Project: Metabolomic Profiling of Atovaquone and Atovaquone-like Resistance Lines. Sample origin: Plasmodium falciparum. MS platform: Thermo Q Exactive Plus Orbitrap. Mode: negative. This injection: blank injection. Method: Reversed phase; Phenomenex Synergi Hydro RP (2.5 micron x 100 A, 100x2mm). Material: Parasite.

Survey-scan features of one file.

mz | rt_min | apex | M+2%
184.098 | 14.21 | 1.3e5 | -
200.093 | 14.21 | 1.3e5 | -
192.139 | 14.21 | 6.7e4 | -
259.166 | 14.22 | 2.5e5 | -
227.148 | 14.23 | 1.0e5 | -
280.132 | 14.23 | 8.0e4 | -
264.137 | 14.23 | 7.2e4 | -
204.124 | 14.24 | 1.2e5 | -
198.077 | 14.25 | 1.8e5 | -
237.074 | 14.26 | 4.0e5 | -
211.059 | 14.26 | 1.4e5 | -
314.197 | 14.26 | 8.9e4 | -
230.103 | 14.26 | 6.3e4 | -
261.096 | 14.27 | 1.9e5 | -
260.099 | 14.27 | 9.7e4 | -
217.089 | 14.27 | 5.9e4 | -
301.166 | 14.28 | 6.0e4 | -
224.129 | 14.30 | 2.1e5 | -
240.161 | 14.30 | 7.0e4 | -
305.023 | 14.31 | 1.8e5 | -
168.103 | 14.31 | 1.7e5 | -
199.098 | 14.31 | 1.1e5 | -
195.064 | 14.31 | 1.1e5 | -
314.234 | 14.31 | 9.8e4 | -
368.154 | 14.31 | 8.3e4 | -
160.935 | 14.31 | 7.2e4 | -
255.171 | 14.31 | 6.4e4 | -
378.250 | 14.31 | 5.8e4 | -
217.072 | 14.32 | 3.3e5 | -
300.182 | 14.32 | 1.8e5 | -
286.166 | 14.32 | 1.5e5 | -
390.250 | 14.32 | 1.4e5 | -
291.181 | 14.32 | 8.7e4 | -
222.113 | 14.32 | 6.1e4 | -
222.150 | 14.32 | 5.7e4 | -
369.276 | 14.33 | 8.6e4 | -
277.192 | 14.33 | 5.7e4 | -
313.163 | 14.34 | 8.0e4 | -
199.061 | 14.35 | 9.1e4 | -
344.208 | 14.35 | 7.9e4 | -
470.239 | 14.36 | 1.2e5 | -
226.109 | 14.36 | 9.3e4 | -
275.150 | 14.36 | 7.5e4 | -
451.214 | 14.36 | 6.2e4 | -
187.061 | 14.37 | 2.4e5 | -
457.208 | 14.37 | 1.1e5 | -
396.171 | 14.37 | 7.0e4 | -
459.224 | 14.37 | 6.4e4 | -
254.140 | 14.37 | 5.7e4 | -
373.150 | 14.38 | 2.6e5 | -
410.182 | 14.38 | 1.2e5 | -
526.338 | 14.38 | 8.8e4 | -
456.224 | 14.38 | 7.9e4 | -
199.061 | 14.38 | 7.7e4 | -
602.265 | 14.39 | 4.2e5 | -
323.131 | 14.39 | 4.0e5 | -
179.472 | 14.39 | 1.9e5 | -
379.137 | 14.39 | 1.8e5 | -
149.061 | 14.39 | 1.3e5 | -
123.009 | 14.39 | 1.2e5 | -
322.134 | 14.39 | 1.1e5 | -
210.077 | 14.39 | 8.0e4 | -
157.106 | 14.39 | 7.4e4 | -
570.256 | 14.39 | 6.8e4 | -
515.145 | 14.39 | 6.8e4 | -
528.318 | 14.39 | 6.5e4 | -
349.107 | 14.39 | 6.0e4 | -
471.223 | 14.40 | 3.2e5 | -
655.298 | 14.40 | 3.0e5 | -
387.166 | 14.40 | 2.8e5 | -
203.033 | 14.40 | 1.7e5 | -
399.203 | 14.40 | 1.5e5 | -
556.349 | 14.40 | 6.9e4 | -
387.323 | 14.40 | 6.3e4 | -
597.376 | 14.40 | 5.9e4 | -
485.203 | 14.40 | 5.8e4 | -
401.339 | 14.41 | 3.9e5 | -
244.155 | 14.41 | 3.6e5 | -
397.168 | 14.41 | 2.7e5 | 88
138.020 | 14.41 | 2.4e5 | -
441.213 | 14.41 | 1.2e5 | -
413.182 | 14.41 | 1.1e5 | -
284.150 | 14.41 | 8.9e4 | -
467.190 | 14.41 | 8.6e4 | -
337.147 | 14.41 | 7.3e4 | -
183.066 | 14.41 | 7.2e4 | -
415.197 | 14.41 | 6.5e4 | -
170.082 | 14.42 | 2.1e5 | -
188.093 | 14.42 | 1.8e5 | -
325.127 | 14.42 | 1.3e5 | -
282.207 | 14.42 | 1.3e5 | -
305.045 | 14.42 | 9.3e4 | -
270.135 | 14.42 | 9.2e4 | -
244.119 | 14.43 | 6.1e4 | -
302.161 | 14.45 | 2.9e5 | -
243.171 | 14.45 | 2.2e5 | -
151.088 | 14.45 | 7.5e4 | -
288.145 | 14.45 | 7.3e4 | -
169.087 | 14.47 | 2.8e5 | -
164.035 | 14.47 | 1.1e5 | -
264.131 | 14.48 | 3.1e5 | -
159.082 | 14.48 | 2.7e5 | -
301.213 | 14.48 | 1.3e5 | -
159.138 | 14.48 | 8.7e4 | -
159.143 | 14.48 | 6.9e4 | -
362.236 | 14.48 | 6.4e4 | -
285.132 | 14.49 | 1.3e5 | -
332.208 | 14.49 | 1.1e5 | -
318.229 | 14.50 | 3.7e5 | -
202.113 | 14.50 | 3.6e5 | -
269.137 | 14.50 | 3.2e5 | -
259.136 | 14.50 | 2.1e5 | -
246.120 | 14.50 | 1.6e5 | -
501.427 | 14.50 | 1.3e5 | -
351.140 | 14.50 | 8.5e4 | -
223.116 | 14.50 | 8.2e4 | -
400.270 | 14.50 | 7.8e4 | -
515.443 | 14.50 | 7.5e4 | -
123.120 | 14.50 | 6.7e4 | -
346.224 | 14.50 | 6.0e4 | -
401.302 | 14.50 | 5.9e4 | -
247.116 | 14.51 | 3.2e5 | -
289.166 | 14.51 | 1.9e5 | -
158.817 | 14.51 | 1.7e5 | -
255.091 | 14.51 | 1.4e5 | -
335.208 | 14.51 | 1.3e5 | -
217.061 | 14.51 | 1.2e5 | -
473.239 | 14.51 | 9.4e4 | -
159.388 | 14.51 | 9.2e4 | -
528.281 | 14.51 | 8.7e4 | -
219.124 | 14.51 | 8.6e4 | -
334.224 | 14.51 | 8.2e4 | -
322.187 | 14.51 | 7.9e4 | -
258.139 | 14.51 | 7.2e4 | -
195.079 | 14.51 | 7.0e4 | -
614.391 | 14.51 | 6.9e4 | -
244.080 | 14.51 | 6.7e4 | -
503.407 | 14.51 | 5.9e4 | -
257.120 | 14.51 | 5.8e4 | -
323.109 | 14.52 | 3.5e5 | -
204.109 | 14.52 | 2.8e5 | -
427.197 | 14.52 | 2.7e5 | -
423.198 | 14.52 | 2.5e5 | -
523.286 | 14.52 | 2.3e5 | -
249.112 | 14.52 | 2.2e5 | -
343.099 | 14.52 | 1.5e5 | -
217.125 | 14.52 | 1.4e5 | -
399.095 | 14.52 | 1.3e5 | -
248.116 | 14.52 | 1.3e5 | -
359.171 | 14.52 | 1.3e5 | -
213.111 | 14.52 | 1.2e5 | -
185.099 | 14.52 | 1.0e5 | -
299.150 | 14.52 | 9.8e4 | -
345.123 | 14.52 | 7.2e4 | -
389.255 | 14.52 | 6.8e4 | -
220.124 | 14.52 | 6.7e4 | -
499.184 | 14.52 | 6.4e4 | -
326.202 | 14.53 | 4.0e5 | -
221.120 | 14.53 | 2.6e5 | -
333.192 | 14.53 | 1.6e5 | -
464.233 | 14.53 | 1.2e5 | -
123.120 | 14.53 | 8.8e4 | -
113.097 | 14.53 | 7.3e4 | -
153.279 | 14.53 | 7.0e4 | -
257.080 | 14.53 | 6.1e4 | -
387.193 | 14.53 | 5.9e4 | -
517.269 | 14.54 | 2.6e5 | -
363.143 | 14.54 | 9.6e4 | -
411.127 | 14.54 | 9.0e4 | -
362.219 | 14.54 | 8.3e4 | -
263.150 | 14.54 | 8.3e4 | -
219.087 | 14.54 | 8.1e4 | -
429.086 | 14.54 | 8.1e4 | -
159.389 | 14.54 | 6.9e4 | -
540.281 | 14.54 | 6.2e4 | -
339.179 | 14.55 | 3.1e5 | -
602.265 | 14.55 | 3.0e5 | -
183.102 | 14.55 | 2.7e5 | -
417.181 | 14.55 | 2.3e5 | -
361.133 | 14.55 | 2.2e5 | -
317.197 | 14.55 | 1.8e5 | -
191.092 | 14.55 | 1.6e5 | -
169.062 | 14.55 | 1.2e5 | -
389.302 | 14.55 | 9.0e4 | -
945.874 | 14.55 | 6.8e4 | -
479.226 | 14.55 | 6.1e4 | -
539.247 | 14.56 | 1.1e5 | -
159.062 | 14.56 | 7.9e4 | -
483.224 | 14.56 | 5.7e4 | -
395.111 | 14.56 | 1.7e5 | -
362.255 | 14.56 | 8.0e4 | -
901.404 | 14.56 | 6.7e4 | -
595.276 | 14.57 | 3.7e5 | -
299.138 | 14.57 | 2.9e5 | -
395.102 | 14.57 | 1.0e5 | -
139.076 | 14.57 | 8.9e4 | -
481.244 | 14.57 | 5.9e4 | -
159.123 | 14.58 | 4.3e5 | -
655.298 | 14.58 | 2.6e5 | -
360.163 | 14.58 | 1.8e5 | -
429.213 | 14.58 | 1.4e5 | -
357.225 | 14.58 | 1.4e5 | -
297.083 | 14.58 | 8.3e4 | -
297.187 | 14.58 | 7.8e4 | -
197.049 | 14.58 | 7.1e4 | -
284.114 | 14.58 | 6.6e4 | -
185.129 | 14.58 | 5.8e4 | -
239.090 | 14.59 | 3.0e5 | -
315.182 | 14.59 | 2.2e5 | -
337.164 | 14.59 | 1.9e5 | -
468.330 | 14.59 | 1.6e5 | -
357.088 | 14.59 | 1.4e5 | -
345.051 | 14.59 | 1.4e5 | -
486.242 | 14.59 | 5.9e4 | -
396.273 | 14.60 | 5.8e4 | -
186.077 | 14.61 | 1.1e5 | -
446.349 | 14.62 | 3.6e5 | -
258.135 | 14.62 | 2.2e5 | -
237.074 | 14.62 | 1.8e5 | -
386.255 | 14.62 | 1.3e5 | -
180.103 | 14.62 | 1.1e5 | -
219.124 | 14.62 | 1.1e5 | -
258.098 | 14.62 | 1.0e5 | -
515.406 | 14.62 | 8.4e4 | -
368.242 | 14.63 | 1.7e5 | -
404.285 | 14.63 | 1.0e5 | -
167.119 | 14.63 | 7.7e4 | -
415.318 | 14.63 | 6.4e4 | -
225.161 | 14.64 | 7.7e4 | -
197.082 | 14.64 | 6.4e4 | -
264.137 | 14.65 | 1.4e5 | -
343.297 | 14.65 | 9.6e4 | -
288.246 | 14.65 | 5.8e4 | -
214.145 | 14.66 | 2.3e5 | -
316.213 | 14.66 | 2.2e5 | -
171.012 | 14.66 | 1.4e5 | -
196.134 | 14.66 | 1.3e5 | -
233.103 | 14.66 | 1.1e5 | -
231.087 | 14.66 | 1.0e5 | -
272.150 | 14.66 | 5.9e4 | -
384.240 | 14.67 | 1.4e5 | -
213.075 | 14.67 | 1.2e5 | -
245.120 | 14.67 | 9.5e4 | -
145.105 | 14.67 | 9.4e4 | -
432.333 | 14.67 | 9.2e4 | -
402.342 | 14.67 | 9.1e4 | -
275.170 | 14.67 | 7.4e4 | -
403.281 | 14.68 | 4.2e5 | -
243.171 | 14.68 | 2.1e5 | -
313.163 | 14.68 | 1.9e5 | -
313.183 | 14.68 | 1.8e5 | -
445.365 | 14.68 | 1.2e5 | -
309.093 | 14.68 | 1.1e5 | -
392.266 | 14.68 | 8.7e4 | -
192.067 | 14.69 | 5.8e4 | -
389.266 | 14.70 | 3.2e5 | -
189.094 | 14.70 | 2.2e5 | -
303.076 | 14.70 | 1.3e5 | -
235.097 | 14.70 | 6.7e4 | -
251.111 | 14.71 | 2.8e5 | -
344.208 | 14.71 | 2.5e5 | -
191.090 | 14.71 | 2.0e5 | -
250.115 | 14.71 | 1.4e5 | -
451.215 | 14.71 | 9.8e4 | -
431.349 | 14.71 | 8.9e4 | -
304.213 | 14.71 | 8.2e4 | -
370.224 | 14.71 | 7.2e4 | -
188.098 | 14.71 | 7.1e4 | -
259.166 | 14.72 | 1.4e5 | -
390.250 | 14.72 | 1.2e5 | -
212.093 | 14.72 | 1.1e5 | -
331.261 | 14.72 | 9.5e4 | -
326.159 | 14.72 | 8.3e4 | -
319.176 | 14.72 | 7.0e4 | -
143.071 | 14.73 | 3.7e5 | -
253.145 | 14.73 | 9.0e4 | -
359.255 | 14.73 | 8.0e4 | -
312.143 | 14.73 | 7.8e4 | -
294.170 | 14.73 | 5.8e4 | -
226.070 | 14.74 | 2.8e5 | -
402.250 | 14.74 | 1.9e5 | -
285.255 | 14.74 | 1.3e5 | -
417.261 | 14.74 | 9.7e4 | -
255.085 | 14.74 | 7.9e4 | -
232.105 | 14.74 | 5.7e4 | -
242.213 | 14.76 | 2.7e5 | -
302.234 | 14.76 | 8.0e4 | -
357.228 | 14.77 | 1.1e5 | -
186.113 | 14.79 | 4.2e5 | -
230.140 | 14.79 | 2.2e5 | -
901.404 | 14.79 | 1.6e5 | -
528.281 | 14.79 | 1.4e5 | -
357.071 | 14.79 | 1.2e5 | -
361.166 | 14.79 | 8.0e4 | -
259.119 | 14.79 | 6.7e4 | -
357.085 | 14.80 | 4.0e5 | -
484.255 | 14.80 | 3.4e5 | -
316.249 | 14.80 | 3.0e5 | -
540.354 | 14.80 | 1.9e5 | -
441.213 | 14.80 | 1.8e5 | -
361.133 | 14.80 | 1.8e5 | -
297.081 | 14.80 | 1.4e5 | -
357.217 | 14.80 | 1.3e5 | -
586.387 | 14.80 | 9.3e4 | -
279.124 | 14.80 | 8.7e4 | -
167.071 | 14.80 | 7.7e4 | -
357.252 | 14.80 | 6.9e4 | -
357.291 | 14.80 | 6.4e4 | -
312.182 | 14.80 | 5.8e4 | -
399.166 | 14.80 | 3.8e5 | -
123.009 | 14.80 | 3.8e5 | -
357.240 | 14.80 | 2.0e5 | -
373.150 | 14.80 | 1.9e5 | -
486.234 | 14.80 | 1.3e5 | -
357.016 | 14.80 | 1.1e5 | -
429.213 | 14.80 | 1.1e5 | -
357.296 | 14.80 | 8.5e4 | -
483.224 | 14.80 | 8.4e4 | -
178.070 | 14.80 | 6.8e4 | -
526.338 | 14.80 | 6.8e4 | -
411.128 | 14.81 | 9.2e4 | -
296.407 | 14.81 | 5.8e4 | -
395.111 | 14.82 | 3.4e5 | -
188.093 | 14.82 | 2.3e5 | -
615.282 | 14.82 | 2.3e5 | -
621.272 | 14.82 | 2.1e5 | -
356.197 | 14.82 | 1.6e5 | -
371.171 | 14.82 | 1.5e5 | -
413.182 | 14.82 | 1.5e5 | -
469.244 | 14.82 | 1.2e5 | -
614.391 | 14.82 | 1.1e5 | -
344.135 | 14.82 | 6.6e4 | -
620.276 | 14.82 | 6.5e4 | -
387.129 | 14.82 | 5.9e4 | -
317.141 | 14.82 | 5.9e4 | -
179.472 | 14.83 | 3.9e5 | -
410.182 | 14.83 | 1.6e5 | -
515.144 | 14.83 | 1.3e5 | -
582.364 | 14.83 | 8.3e4 | -
132.936 | 14.83 | 8.1e4 | -
677.279 | 14.83 | 6.6e4 | -
470.239 | 14.84 | 3.1e5 | -
597.376 | 14.84 | 1.1e5 | -
657.304 | 14.84 | 1.0e5 | -
528.318 | 14.84 | 8.8e4 | -
299.150 | 14.84 | 8.6e4 | -
128.108 | 14.84 | 7.2e4 | -
182.082 | 14.84 | 7.1e4 | -
217.072 | 14.85 | 1.8e5 | -
357.076 | 14.86 | 8.2e4 | -
418.245 | 14.86 | 6.2e4 | -
487.218 | 14.87 | 4.1e5 | -
556.349 | 14.87 | 7.9e4 | -
257.151 | 14.87 | 7.5e4 | -
461.141 | 14.87 | 6.7e4 | -
189.077 | 14.88 | 4.3e5 | -
538.266 | 14.88 | 3.1e5 | -
202.108 | 14.88 | 2.8e5 | -
357.089 | 14.88 | 1.8e5 | -
243.124 | 14.88 | 8.1e4 | -
470.211 | 14.88 | 6.7e4 | -
240.124 | 14.89 | 2.4e5 | -
233.103 | 14.89 | 1.1e5 | -
388.234 | 14.89 | 1.1e5 | -
179.035 | 14.89 | 6.5e4 | -
180.034 | 14.90 | 2.2e5 | -
152.072 | 14.90 | 7.1e4 | -
169.051 | 14.90 | 6.9e4 | -
126.092 | 14.91 | 1.1e5 | -
399.250 | 14.91 | 1.0e5 | -
252.085 | 14.91 | 8.6e4 | -
406.281 | 14.91 | 7.0e4 | -
172.134 | 14.91 | 7.0e4 | -
427.391 | 14.91 | 6.4e4 | -
304.213 | 14.91 | 5.9e4 | -
121.029 | 14.92 | 3.7e5 | -
328.250 | 14.92 | 2.3e5 | -
431.192 | 14.92 | 2.3e5 | -
258.207 | 14.92 | 1.7e5 | -
376.270 | 14.92 | 1.5e5 | -
125.061 | 14.92 | 1.3e5 | -
197.082 | 14.92 | 1.2e5 | -
230.176 | 14.93 | 3.9e5 | -
290.198 | 14.93 | 3.1e5 | -
191.092 | 14.93 | 1.5e5 | -
345.240 | 14.93 | 1.1e5 | -
253.069 | 14.93 | 7.7e4 | -
237.074 | 14.93 | 7.7e4 | -
369.203 | 14.93 | 6.6e4 | -
202.072 | 14.93 | 5.7e4 | -
142.124 | 14.94 | 3.4e5 | -
390.286 | 14.94 | 3.2e5 | -
272.223 | 14.94 | 2.1e5 | -
261.134 | 14.94 | 2.0e5 | -
282.208 | 14.94 | 1.8e5 | -
401.266 | 14.94 | 1.4e5 | -
184.134 | 14.94 | 8.6e4 | -
321.228 | 14.94 | 8.2e4 | -
301.177 | 14.94 | 7.1e4 | -
330.192 | 14.94 | 6.3e4 | -
